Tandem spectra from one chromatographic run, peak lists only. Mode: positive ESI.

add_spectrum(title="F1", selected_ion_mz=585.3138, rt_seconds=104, peaks={
    285.1011: 53,
    368.1770: 79,
    385.2007: 168,
    425.1958: 67,
    467.2065: 118,
    567.3120: 54,
    585.3165: 999
})

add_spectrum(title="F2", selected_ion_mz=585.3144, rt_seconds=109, peaks={
    285.1015: 56,
    368.1760: 104,
    385.2011: 180,
    425.1990: 90,
    439.2090: 96,
    467.2058: 238,
    567.3010: 83,
    568.2943: 50,
    585.3171: 999
})

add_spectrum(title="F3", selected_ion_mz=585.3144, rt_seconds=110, peaks={
    285.1011: 40,
    368.1742: 96,
    385.2022: 165,
    386.2013: 36,
    425.1981: 54,
    439.2133: 121,
    440.2161: 39,
    467.2060: 171,
    468.2120: 51,
    468.2730: 35,
    568.2930: 48,
    585.3173: 999
})

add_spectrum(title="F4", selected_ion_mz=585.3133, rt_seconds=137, peaks={
    368.1756: 98,
    385.2002: 154,
    386.2084: 50,
    425.1975: 63,
    439.2117: 125,
    467.2042: 200,
    508.2700: 61,
    549.2968: 47,
    567.3128: 61,
    568.2972: 70,
    585.3165: 999
})

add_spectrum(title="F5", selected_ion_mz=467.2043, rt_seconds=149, peaks={
    239.0970: 35,
    241.1129: 70,
    282.1018: 49,
    285.1026: 31,
    324.1130: 97,
    410.1900: 39,
    449.1973: 245,
    450.1972: 73,
    467.2074: 999
})

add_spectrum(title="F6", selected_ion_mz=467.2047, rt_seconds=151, peaks={
    184.0928: 26,
    241.1132: 70,
    282.1016: 27,
    285.1011: 51,
    324.1125: 78,
    325.1167: 28,
    389.1742: 27,
    449.1956: 279,
    450.1975: 53,
    467.2071: 999
})

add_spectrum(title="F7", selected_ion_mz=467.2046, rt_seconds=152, peaks={
    239.0968: 29,
    241.1130: 62,
    285.1017: 52,
    324.1136: 108,
    325.1154: 30,
    449.1966: 250,
    450.1964: 65,
    467.2072: 999
})

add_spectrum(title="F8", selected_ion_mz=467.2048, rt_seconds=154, peaks={
    241.1136: 85,
    257.1105: 48,
    285.1028: 75,
    324.1163: 93,
    449.1969: 225,
    467.2073: 999
})

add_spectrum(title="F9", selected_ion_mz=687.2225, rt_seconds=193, peaks={
    669.2180: 77,
    671.2221: 60,
    673.2171: 40,
    687.2275: 999
})

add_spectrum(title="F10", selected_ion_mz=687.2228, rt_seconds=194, peaks={
    669.2150: 60,
    670.2132: 34,
    671.2171: 39,
    687.2267: 999
})

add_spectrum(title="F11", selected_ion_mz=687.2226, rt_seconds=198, peaks={
    669.2150: 66,
    670.2192: 54,
    671.2217: 36,
    687.2261: 999
})

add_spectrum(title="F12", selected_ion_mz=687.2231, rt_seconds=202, peaks={
    669.2158: 65,
    673.2119: 40,
    687.2266: 999
})

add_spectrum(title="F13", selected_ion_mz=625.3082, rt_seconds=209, peaks={
    407.1892: 59,
    508.2706: 70,
    540.0010: 54,
    607.3010: 125,
    608.3026: 78,
    622.0264: 178,
    625.3130: 999
})

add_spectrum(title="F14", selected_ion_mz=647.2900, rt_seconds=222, peaks={
    647.2933: 999
})

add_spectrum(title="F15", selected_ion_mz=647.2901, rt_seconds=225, peaks={
    627.3284: 33,
    645.2626: 33,
    647.2932: 999
})

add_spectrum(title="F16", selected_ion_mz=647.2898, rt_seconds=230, peaks={
    627.3259: 31,
    645.2789: 29,
    647.2937: 999
})

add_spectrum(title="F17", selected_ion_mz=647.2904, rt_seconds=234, peaks={
    255.1194: 10,
    265.0729: 7,
    413.2683: 13,
    601.2924: 9,
    629.2789: 10,
    645.2791: 8,
    647.2938: 999
})

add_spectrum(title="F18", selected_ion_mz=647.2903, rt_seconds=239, peaks={
    645.2764: 15,
    647.2944: 999
})

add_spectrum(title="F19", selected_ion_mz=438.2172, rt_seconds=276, peaks={
    224.0897: 62,
    305.1095: 43,
    406.1937: 999,
    407.1987: 186,
    408.2057: 53,
    438.2212: 143
})

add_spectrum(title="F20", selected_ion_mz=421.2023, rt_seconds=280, peaks={
    195.0755: 40,
    223.1059: 125,
    239.1019: 114,
    250.1156: 52,
    261.1185: 40,
    277.1133: 41,
    305.1103: 60,
    335.1438: 38,
    348.1513: 97,
    349.1609: 55,
    360.1871: 104,
    375.2844: 60,
    377.1910: 69,
    403.1943: 115,
    404.1989: 70,
    421.2046: 999
})

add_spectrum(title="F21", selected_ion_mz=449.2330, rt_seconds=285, peaks={
    167.1169: 115,
    389.2159: 50,
    449.2363: 999
})

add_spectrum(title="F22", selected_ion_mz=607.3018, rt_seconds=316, peaks={
    223.1081: 96,
    389.2132: 178,
    390.2184: 45,
    391.1937: 102,
    405.2105: 53,
    509.3073: 53,
    607.3059: 999
})

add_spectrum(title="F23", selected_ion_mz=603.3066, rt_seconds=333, peaks={
    200.0926: 116,
    201.1247: 204,
    321.1862: 58,
    401.2370: 49,
    405.2096: 161,
    406.2141: 79,
    603.3092: 999
})

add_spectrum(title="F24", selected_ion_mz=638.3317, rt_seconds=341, peaks={
    239.0707: 86,
    405.2093: 133,
    421.1767: 47,
    424.2057: 47,
    505.2271: 64,
    588.2945: 40,
    606.3082: 999,
    607.3124: 393,
    608.3139: 89,
    638.3346: 840
})

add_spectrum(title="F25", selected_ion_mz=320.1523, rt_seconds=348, peaks={
    165.1036: 70,
    166.0877: 43,
    168.0720: 73,
    170.0888: 59,
    177.0721: 66,
    193.0664: 240,
    195.0824: 123,
    201.1230: 50,
    211.0763: 48,
    220.0959: 65,
    221.0609: 172,
    223.0767: 65,
    224.0591: 42,
    227.0746: 42,
    239.0706: 999,
    240.0731: 137,
    241.0841: 45,
    243.0655: 65,
    257.0803: 252,
    267.0648: 87,
    267.1013: 53,
    320.1526: 50
})

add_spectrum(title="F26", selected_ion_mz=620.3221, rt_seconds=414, peaks={
    390.2003: 48,
    405.2099: 120,
    406.2126: 46,
    433.2042: 56,
    488.2217: 42,
    505.2254: 999,
    506.2287: 243,
    507.2291: 90,
    588.2989: 96,
    620.3232: 899
})

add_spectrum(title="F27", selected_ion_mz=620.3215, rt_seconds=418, peaks={
    391.2059: 50,
    433.2028: 62,
    461.2373: 58,
    505.2249: 791,
    506.2287: 163,
    507.2295: 50,
    588.2977: 143,
    620.3243: 999
})

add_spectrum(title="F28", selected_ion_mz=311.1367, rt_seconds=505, peaks={
    146.0626: 999,
    147.0652: 139,
    154.0680: 47,
    155.0736: 41,
    156.0830: 641,
    157.0865: 110,
    174.0933: 554,
    175.0959: 146,
    293.1273: 43
})

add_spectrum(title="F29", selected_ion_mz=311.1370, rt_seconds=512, peaks={
    146.0626: 999,
    147.0670: 124,
    156.0826: 655,
    157.0876: 70,
    160.0784: 53,
    174.0930: 571,
    175.0956: 83,
    293.1269: 46
})

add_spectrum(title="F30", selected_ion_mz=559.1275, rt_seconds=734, peaks={
    207.0344: 62,
    208.0342: 29,
    209.0312: 19,
    223.0642: 98,
    224.0656: 32,
    225.0448: 13,
    225.0631: 29,
    266.9980: 69,
    267.9998: 41,
    268.9970: 50,
    281.0511: 56,
    282.0500: 32,
    283.0496: 35,
    284.0481: 18,
    287.0101: 16,
    301.0569: 16,
    355.0691: 70,
    356.0695: 86,
    357.0667: 94,
    358.0673: 34,
    359.0633: 14,
    559.1295: 999
})

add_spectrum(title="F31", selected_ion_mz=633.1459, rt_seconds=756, peaks={
    207.0335: 54,
    208.0349: 14,
    223.0639: 88,
    224.0636: 33,
    225.0620: 27,
    226.9515: 14,
    266.9992: 110,
    267.9995: 56,
    268.9965: 47,
    281.0516: 89,
    282.0519: 50,
    283.0493: 47,
    285.0093: 16,
    341.0173: 69,
    342.0181: 35,
    343.0153: 35,
    355.0684: 161,
    356.0706: 100,
    357.0675: 105,
    358.0668: 24,
    359.0722: 16,
    633.1490: 999
})

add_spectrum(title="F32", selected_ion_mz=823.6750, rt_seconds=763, peaks={
    352.9144: 63,
    823.6809: 999
})

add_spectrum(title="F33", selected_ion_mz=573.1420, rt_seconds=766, peaks={
    147.0688: 51,
    207.0326: 45,
    207.0710: 33,
    208.0336: 68,
    209.0293: 43,
    223.0656: 45,
    237.0795: 125,
    238.0807: 62,
    239.0766: 93,
    266.9989: 122,
    268.0007: 54,
    268.9987: 45,
    281.0515: 149,
    282.0519: 111,
    283.0506: 73,
    299.0602: 35,
    301.2112: 32,
    355.0686: 66,
    356.0704: 91,
    357.0681: 80,
    358.0678: 36,
    573.1463: 999
})

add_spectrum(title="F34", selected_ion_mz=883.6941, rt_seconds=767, peaks={
    200.9510: 69,
    226.9511: 36,
    881.7031: 301,
    883.6989: 999
})

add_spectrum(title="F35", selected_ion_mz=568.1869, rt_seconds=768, peaks={
    207.0329: 301,
    207.0694: 78,
    208.0340: 76,
    223.0642: 338,
    224.0653: 103,
    225.0455: 80,
    226.9519: 78,
    237.0798: 828,
    238.0805: 205,
    266.9991: 534,
    267.9983: 95,
    281.0509: 999,
    282.0520: 223,
    283.0495: 112,
    285.0102: 74,
    299.0605: 155,
    326.9644: 150,
    341.0161: 194,
    355.0685: 471,
    356.0694: 217,
    357.0684: 126,
    415.0368: 108
})

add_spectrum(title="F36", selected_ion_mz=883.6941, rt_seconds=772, peaks={
    158.9667: 50,
    200.9529: 71,
    226.9503: 41,
    336.9292: 38,
    411.1856: 83,
    771.6677: 37,
    881.7023: 485,
    883.6999: 999
})

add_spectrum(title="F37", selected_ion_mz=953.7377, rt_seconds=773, peaks={
    158.9654: 36,
    200.9529: 59,
    226.9537: 31,
    297.2968: 49,
    311.3093: 36,
    697.6143: 30,
    953.7424: 999
})

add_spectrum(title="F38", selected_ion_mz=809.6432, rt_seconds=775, peaks={
    200.9529: 759,
    226.9516: 503,
    445.3357: 520,
    446.3338: 999,
    462.3358: 437,
    698.6113: 586,
    699.6201: 471,
    770.6667: 421
})

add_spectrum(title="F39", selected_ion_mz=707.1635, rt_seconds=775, peaks={
    207.0351: 37,
    223.0649: 50,
    224.0652: 45,
    225.0615: 31,
    267.0008: 103,
    267.9999: 54,
    281.0509: 107,
    282.0510: 80,
    283.0486: 34,
    341.0174: 94,
    342.0182: 110,
    343.0157: 49,
    355.0693: 163,
    356.0703: 134,
    357.0680: 91,
    358.0668: 44,
    359.0306: 46,
    371.0983: 34,
    431.0914: 32,
    703.2142: 38,
    705.2045: 37,
    707.1658: 999
})

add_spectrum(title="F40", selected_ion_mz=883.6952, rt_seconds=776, peaks={
    158.9639: 29,
    226.9530: 55,
    336.9265: 45,
    772.6708: 29,
    881.7055: 465,
    883.7009: 999
})

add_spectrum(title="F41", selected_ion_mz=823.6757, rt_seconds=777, peaks={
    200.9524: 33,
    226.9550: 22,
    770.6736: 32,
    771.6650: 20,
    823.6808: 999
})

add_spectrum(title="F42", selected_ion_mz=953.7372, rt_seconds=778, peaks={
    200.9523: 35,
    226.9519: 55,
    297.2950: 29,
    311.3079: 36,
    530.4293: 30,
    953.7438: 999
})

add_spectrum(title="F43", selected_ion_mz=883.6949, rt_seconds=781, peaks={
    200.9529: 30,
    226.9526: 61,
    435.2929: 22,
    530.4266: 35,
    771.6719: 29,
    772.6597: 31,
    881.6181: 78,
    881.7056: 383,
    883.7003: 999
})

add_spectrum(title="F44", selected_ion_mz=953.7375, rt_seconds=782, peaks={
    200.9530: 27,
    226.9535: 46,
    297.2960: 59,
    298.2991: 32,
    446.3388: 50,
    529.4219: 25,
    530.4295: 29,
    953.7439: 999
})

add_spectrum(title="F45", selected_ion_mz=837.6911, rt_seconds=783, peaks={
    200.9526: 19,
    226.9538: 39,
    413.2693: 22,
    783.6894: 143,
    784.6906: 170,
    785.6918: 92,
    786.6945: 22,
    837.6956: 999
})

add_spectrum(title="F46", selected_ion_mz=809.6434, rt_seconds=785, peaks={
    193.0526: 254,
    195.0495: 198,
    200.9529: 369,
    352.9132: 201,
    393.2928: 158,
    413.2657: 999,
    414.2682: 979,
    415.2712: 346,
    416.2704: 185,
    697.6163: 198,
    698.6213: 198,
    770.6743: 244
})

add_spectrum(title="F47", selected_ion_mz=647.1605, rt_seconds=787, peaks={
    207.0325: 44,
    223.0650: 53,
    237.0802: 149,
    238.0800: 50,
    239.0782: 48,
    266.9987: 124,
    267.9995: 59,
    268.9964: 91,
    281.0507: 157,
    282.0515: 66,
    283.0477: 56,
    310.9258: 43,
    341.0159: 48,
    342.0164: 44,
    343.0139: 44,
    347.1757: 70,
    355.0690: 198,
    356.0699: 132,
    357.0669: 105,
    441.2909: 103,
    442.2939: 42,
    647.1639: 999
})

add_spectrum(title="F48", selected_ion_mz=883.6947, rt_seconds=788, peaks={
    179.0002: 24,
    200.9544: 39,
    226.9514: 52,
    404.9140: 23,
    519.3880: 32,
    773.6717: 23,
    783.6868: 24,
    811.6568: 23,
    880.7172: 32,
    881.6210: 24,
    881.7042: 429,
    883.7013: 999
})

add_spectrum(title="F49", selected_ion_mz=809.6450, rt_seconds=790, peaks={
    193.0536: 731,
    200.9543: 660,
    336.9263: 482,
    445.3335: 526,
    446.3319: 999,
    697.6118: 660,
    698.6190: 776,
    716.6221: 419,
    770.6702: 847,
    771.6719: 544
})

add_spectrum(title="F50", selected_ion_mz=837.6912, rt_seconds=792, peaks={
    158.9663: 11,
    180.9988: 13,
    200.9543: 19,
    226.9512: 18,
    783.6887: 108,
    784.6902: 117,
    785.6925: 91,
    786.6926: 57,
    787.6943: 15,
    837.6964: 999
})

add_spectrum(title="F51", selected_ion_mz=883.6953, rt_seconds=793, peaks={
    158.9666: 35,
    200.9545: 27,
    226.9549: 34,
    771.6759: 27,
    783.6893: 23,
    880.7197: 27,
    881.7048: 531,
    883.7011: 999
})

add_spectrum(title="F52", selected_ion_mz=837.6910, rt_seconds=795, peaks={
    179.0014: 10,
    200.9529: 10,
    226.9527: 16,
    783.6889: 118,
    784.6910: 164,
    785.6906: 107,
    786.6908: 36,
    787.6910: 20,
    837.6961: 999
})

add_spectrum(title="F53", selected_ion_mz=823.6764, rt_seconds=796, peaks={
    183.0126: 10,
    200.9521: 13,
    329.2431: 10,
    352.9167: 24,
    413.2188: 12,
    519.3910: 15,
    770.6763: 13,
    771.6732: 19,
    823.6804: 999
})

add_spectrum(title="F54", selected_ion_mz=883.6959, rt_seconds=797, peaks={
    439.2166: 38,
    772.6781: 37,
    881.7028: 758,
    883.7005: 999
})

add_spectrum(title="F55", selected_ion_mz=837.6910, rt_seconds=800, peaks={
    179.0014: 19,
    190.9426: 10,
    200.9547: 11,
    226.9502: 12,
    329.2426: 30,
    783.6873: 114,
    784.6892: 169,
    785.6880: 109,
    786.6940: 56,
    787.6956: 15,
    837.6959: 999
})

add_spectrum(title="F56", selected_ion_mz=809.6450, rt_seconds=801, peaks={
    193.0537: 857,
    195.0523: 424,
    445.3331: 813,
    446.3363: 787,
    698.6198: 495,
    769.6759: 813,
    770.6748: 999,
    771.6782: 557
})

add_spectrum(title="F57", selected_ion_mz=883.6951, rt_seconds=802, peaks={
    179.0037: 24,
    200.9536: 35,
    226.9515: 37,
    329.2407: 23,
    549.1899: 22,
    771.6805: 23,
    773.6750: 26,
    783.6851: 22,
    881.7056: 539,
    883.7008: 999
})

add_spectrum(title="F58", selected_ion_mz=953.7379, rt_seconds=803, peaks={
    179.0037: 33,
    193.0528: 21,
    200.9543: 24,
    226.9521: 27,
    277.1459: 18,
    297.2978: 23,
    298.2980: 18,
    311.3135: 28,
    312.3194: 24,
    315.3064: 25,
    439.2150: 17,
    601.4795: 32,
    953.7439: 999
})

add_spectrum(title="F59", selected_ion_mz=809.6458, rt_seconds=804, peaks={
    193.0531: 718,
    336.9229: 381,
    445.3316: 999,
    446.3364: 318,
    467.1235: 381,
    698.6196: 362,
    699.6166: 525,
    769.6694: 312,
    770.6761: 456,
    771.6821: 449,
    772.6776: 362
})

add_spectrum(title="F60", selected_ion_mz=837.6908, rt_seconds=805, peaks={
    179.0015: 13,
    226.9528: 21,
    441.2963: 11,
    783.6874: 144,
    784.6907: 136,
    785.6915: 98,
    786.6937: 50,
    837.6959: 999
})

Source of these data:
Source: Streptomyces
Acquired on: Bruker maXis ESI Quadrupole TOF
Preparation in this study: Strains grown on YPM agar up to 14 days; agar cores extracted with MeOH, SPE (Evolute ABN), C18 UPLC with water/MeOH 0.1% formic acid gradient, Bruker maXis Q-TOF positive ESI, m/z 150-1550.
Medium: YPM agar
Extract: methanol, solid phase extraction
Material: agar culture extract
